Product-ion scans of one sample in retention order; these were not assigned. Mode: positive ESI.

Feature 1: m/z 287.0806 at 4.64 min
70.9286 8
70.9409 10
70.9462 10
70.9583 9
70.9645 10
70.9715 8
70.9780 7
177.0672 100
197.1326 7
200.0282 8

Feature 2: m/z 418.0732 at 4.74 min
197.1031 9
197.1618 8
197.2176 8
200.0274 12
270.1418 8
330.0942 100
340.9377 30
342.8707 10
352.8366 8
374.0836 9

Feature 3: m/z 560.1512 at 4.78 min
197.1482 6
197.2497 7
200.0303 7
270.1445 7
340.9300 20
342.8622 6
352.8430 7
381.0927 100
466.6699 9
474.9159 5

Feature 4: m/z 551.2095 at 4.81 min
287.0997 100
311.1233 13
328.1505 18
329.1344 12
340.9415 14
446.1920 31
489.1977 23
507.2080 37
533.1866 40
534.1705 13

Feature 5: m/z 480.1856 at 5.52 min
197.2521 5
203.0699 100
221.0808 6
270.1570 7
304.1541 79
340.9297 17
342.8777 6
352.8567 6
379.1019 24
466.6946 8

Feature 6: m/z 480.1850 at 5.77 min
131.9628 13
197.1178 11
197.1720 13
197.2348 11
200.0281 14
203.0699 44
304.1540 100
340.9743 34
466.6871 13
474.9386 11

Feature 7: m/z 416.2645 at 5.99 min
120.0909 11
149.0232 23
177.0542 12
195.0649 40
197.2153 12
200.0277 15
240.1226 100
270.2026 15
340.9458 38
342.8780 15

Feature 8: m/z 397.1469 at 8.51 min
120.0768 8
197.0188 8
197.0624 8
197.0934 8
197.1861 9
200.0306 9
270.1735 8
325.1253 100
340.9836 28
342.8658 10

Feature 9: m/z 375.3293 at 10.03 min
197.0471 4
211.2053 22
313.2368 100
340.9989 12

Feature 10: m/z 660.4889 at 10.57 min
197.0462 15
197.1329 13
270.1738 17
341.0239 40
342.8843 13
352.8810 15
409.2572 12
466.6970 19
571.6036 26
643.4625 100

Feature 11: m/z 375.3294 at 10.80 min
120.0816 14
197.0835 12
200.0315 15
211.2057 22
270.1817 17
313.2370 100
340.9925 15
341.0255 35
342.8862 14
352.8893 13

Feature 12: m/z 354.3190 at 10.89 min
131.9367 15
131.9809 17
131.9920 14
197.1487 20
197.1684 15
200.0285 21
313.2908 39
331.3025 100
340.9706 50
342.8710 18

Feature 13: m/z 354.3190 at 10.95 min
120.0753 17
131.9361 17
197.0771 16
197.1697 17
200.0294 21
270.1685 16
285.0111 18
313.2914 42
331.3020 100
340.9704 51

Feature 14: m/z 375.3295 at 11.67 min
120.0724 16
131.9085 20
197.0288 20
197.1924 19
200.0281 21
270.1630 18
313.2368 100
340.9813 50
342.8680 16
352.8636 20

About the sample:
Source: Homo sapiens
Instrument: LTQ Orbitrap
This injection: treatment: bilberry (Vaccinium myrtillus) supplement; time: 60 min; material: urine; method: positive ionization, DDA, LTQ Orbitrap
Project: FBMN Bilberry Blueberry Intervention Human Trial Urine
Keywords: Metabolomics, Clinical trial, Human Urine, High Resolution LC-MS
